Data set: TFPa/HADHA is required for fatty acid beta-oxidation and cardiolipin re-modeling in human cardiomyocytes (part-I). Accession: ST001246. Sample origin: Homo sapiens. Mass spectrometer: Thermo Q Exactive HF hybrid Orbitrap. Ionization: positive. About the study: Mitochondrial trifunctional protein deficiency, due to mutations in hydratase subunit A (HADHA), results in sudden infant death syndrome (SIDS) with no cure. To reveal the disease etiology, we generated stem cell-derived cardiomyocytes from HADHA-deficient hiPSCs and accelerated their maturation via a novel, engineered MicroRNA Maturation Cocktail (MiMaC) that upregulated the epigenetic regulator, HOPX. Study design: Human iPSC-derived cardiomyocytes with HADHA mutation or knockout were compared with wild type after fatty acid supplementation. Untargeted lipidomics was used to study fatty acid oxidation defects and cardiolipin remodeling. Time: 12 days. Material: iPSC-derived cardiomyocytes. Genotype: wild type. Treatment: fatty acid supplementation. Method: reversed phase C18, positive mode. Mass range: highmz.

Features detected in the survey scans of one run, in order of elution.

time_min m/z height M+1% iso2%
4.73 1511.150 4.4e4 - -
4.73 1651.533 4.2e4 - -
4.73 1232.273 4.1e4 - -
4.74 1718.057 2.9e5 81 46
4.74 1499.069 2.2e5 - -
4.74 1691.125 2.0e5 96 -
4.74 1740.040 1.8e5 75 37
4.74 1612.097 1.5e5 81 -
4.74 1772.107 1.5e5 107 -
4.74 1205.750 1.2e5 60 37
4.74 1671.067 1.1e5 129 -
4.74 1559.052 1.0e5 94 62
4.74 1634.080 9.3e4 127 -
4.74 1605.083 6.6e4 - -
4.74 1584.066 6.2e4 85 -
4.74 1718.560 5.4e4 61 -
4.74 1572.037 3.9e4 - -
4.74 1664.538 3.9e4 - -
4.74 1726.992 3.8e4 114 -
4.74 1693.541 3.8e4 140 -
4.74 1681.546 3.7e4 - -
4.74 1299.789 3.7e4 107 -
4.75 1573.055 3.3e5 83 48
4.75 1623.072 2.5e5 96 58
4.75 1695.066 1.5e5 - -
4.75 1259.802 9.5e4 - -
4.75 1712.031 7.3e4 87 48
4.75 1632.074 6.8e4 - -
4.75 1588.107 6.1e4 - -
4.75 1439.823 5.7e4 88 56
4.75 1735.018 5.3e4 - -
4.75 1282.787 4.9e4 - -
4.75 1707.076 4.2e4 - -
4.75 1729.540 4.2e4 109 -
4.75 1621.053 4.0e4 - -
4.75 1686.008 3.8e4 - -
4.75 1704.021 3.9e4 - -
4.75 1310.781 3.9e4 96 -
4.75 1646.043 3.7e4 - -
4.75 1740.542 3.7e4 - -
4.75 1737.032 3.6e4 106 -
4.75 1608.064 4.1e4 - -
4.75 1702.990 3.5e4 - -
4.76 1699.097 3.5e5 83 49
4.76 1626.086 8.1e4 - -
4.76 1461.143 5.8e4 - -
4.76 1260.807 5.8e4 - -
4.76 1281.784 5.2e4 - -
4.76 1645.037 4.1e4 - -
4.76 1548.077 3.9e4 - -
4.76 1799.997 3.6e4 - -
4.76 1591.065 1.0e5 90 -
4.76 1769.077 2.1e5 59 -
4.76 1790.057 1.4e5 - -
4.76 1336.292 4.1e4 - -
4.76 1731.056 4.0e4 - -
4.76 1784.029 3.8e4 - -
4.76 1765.051 3.8e4 - -
4.76 1324.799 3.7e4 - -
4.77 1663.071 1.6e5 105 -
4.77 1745.076 9.5e4 - -
4.77 1722.076 7.0e4 - -
4.77 1568.084 5.1e4 - -
4.77 1361.804 4.5e4 - -
4.77 1763.054 4.2e4 - -
4.77 1726.563 4.1e4 - -
4.77 1804.061 4.1e4 - -
4.77 1840.069 2.3e5 106 54
4.77 1569.094 1.5e5 85 46
4.77 1812.069 1.5e5 93 -
4.77 1808.096 1.2e5 - -
4.77 1741.133 1.1e5 105 56
4.77 1819.589 1.0e5 - -
4.77 1386.300 8.6e4 - -
4.77 1509.129 8.5e4 - -
4.77 1361.306 6.8e4 - -
4.77 1297.302 6.0e4 123 -
4.77 1283.804 6.0e4 - -
4.77 1793.590 5.6e4 - -
4.77 1684.084 4.8e4 94 71
4.77 1805.574 4.6e4 - -
4.77 1487.081 4.6e4 - -
4.77 1662.093 4.4e4 - -
4.77 1284.305 4.3e4 - -
4.77 1226.803 3.5e4 86 -
4.78 1525.137 1.2e5 43 -
4.78 1498.121 1.2e5 76 -
4.78 1522.119 1.1e5 89 -
4.78 1828.043 6.6e4 109 -
4.78 1659.078 6.1e4 - -
4.78 1462.143 5.7e4 - -
4.78 1710.095 4.1e4 - -
4.78 1795.591 3.9e4 - -
4.78 1703.112 3.7e4 - -
4.79 1772.102 1.5e5 104 -
4.79 1534.118 1.3e5 - -
4.79 1689.122 6.9e4 - -
4.79 1745.158 5.2e4 - -
4.80 1488.091 1.9e5 - -
4.80 1457.057 1.0e5 52 -
4.80 1557.106 5.0e4 126 -
4.81 1640.156 3.0e5 - -
4.81 1767.143 2.6e5 - -
4.81 1573.141 2.3e5 - -
4.83 1801.130 3.6e5 39 -
4.83 1200.809 1.8e5 - -
4.83 1485.139 3.6e5 93 -
4.83 1653.090 2.8e5 - -
4.83 1511.150 2.5e5 - -
4.83 1639.613 2.3e5 - -
4.84 1609.066 3.5e5 125 -
4.84 1955.409 3.5e5 - -
4.84 1496.085 3.2e5 - -
4.84 1566.583 2.6e5 - -
4.84 1584.119 2.4e5 - -
4.86 1952.887 2.2e5 - -
4.86 1953.382 1.9e5 - -
4.87 1455.062 2.6e5 - -
4.87 1524.125 2.4e5 - -
4.87 1976.884 1.8e5 - -
4.87 1940.889 1.6e5 - -
4.87 1699.099 3.3e5 - -
4.87 1979.891 2.3e5 - -
4.88 1580.089 3.6e5 63 -
4.88 1601.075 3.2e5 82 -
4.88 1642.175 3.0e5 - -
4.88 1603.607 2.2e5 - -
4.89 1651.099 3.6e5 - -
4.89 1590.602 3.4e5 - -
4.89 1930.886 3.4e5 - -
4.89 1955.903 3.2e5 - -
4.89 1956.414 2.4e5 - -
4.89 1962.387 2.1e5 126 -
4.89 1975.382 2.0e5 113 -
4.90 1945.897 2.7e5 122 -
4.90 1958.882 2.5e5 77 -
4.90 1957.392 2.4e5 - -
4.91 1941.896 3.6e5 125 -
4.91 1561.095 3.3e5 - -
4.91 1937.886 2.6e5 154 -
4.91 1577.635 2.6e5 117 -
4.92 1921.889 3.5e5 130 -
4.92 1896.421 3.4e5 - -
4.92 1901.873 1.3e5 - -
4.92 1487.088 3.4e5 89 -
4.92 1915.899 2.7e5 - -
4.92 1894.917 2.2e5 - -
4.93 1946.384 3.3e5 85 -
4.94 1913.878 3.6e5 115 -
4.94 1554.619 3.4e5 - -
4.94 1631.143 2.9e5 129 -
4.94 1933.895 2.9e5 - -
4.94 1916.377 2.0e5 309 -
4.94 1950.403 1.3e5 193 -
4.95 1929.890 3.2e5 156 -
4.95 1930.396 2.8e5 179 -
4.95 1600.076 2.7e5 92 -
4.95 1951.881 2.5e5 108 -
4.95 1941.874 2.3e5 269 -
4.96 1938.383 3.1e5 - -
4.96 1578.604 3.1e5 75 -
4.96 1923.390 2.6e5 - -
4.96 1626.092 2.5e5 109 -
4.96 1954.880 2.4e5 - -
4.96 1956.900 2.4e5 - -
4.96 1945.385 2.4e5 - -
4.96 1964.378 2.2e5 - -
4.97 1555.609 3.6e5 91 -
4.97 1542.595 3.5e5 - -
4.97 1927.391 3.0e5 - -
4.97 1934.890 2.9e5 - -
4.97 1923.883 2.5e5 68 89
4.97 1957.877 2.1e5 - -
4.97 1921.364 2.1e5 - -
4.97 1936.375 2.1e5 - -
4.97 1952.387 1.9e5 137 -
4.97 1959.375 1.7e5 - -
4.97 1513.097 1.6e5 - -
4.97 1643.176 1.5e5 - -
4.98 1531.598 5.6e4 - -
4.98 1566.647 3.6e5 - -
4.98 1972.386 1.6e5 - -
4.98 1614.140 1.4e5 149 -
4.98 1592.619 1.3e5 - -
4.98 1489.045 1.2e5 - -
4.99 1951.381 3.5e5 - -
4.99 1577.637 3.1e5 89 -
4.99 1939.389 2.8e5 81 -
4.99 1947.873 2.7e5 74 98
4.99 1927.366 2.7e5 79 82
4.99 1567.630 2.6e5 - -
4.99 1626.203 2.5e5 159 58
4.99 1949.386 2.4e5 - -
4.99 1557.607 2.1e5 87 -
4.99 1628.091 2.0e5 - -
4.99 1963.381 1.8e5 - -
4.99 1925.361 1.7e5 - -
4.99 1973.878 1.7e5 85 -
4.99 1573.589 1.6e5 - -
4.99 1974.369 1.6e5 - -
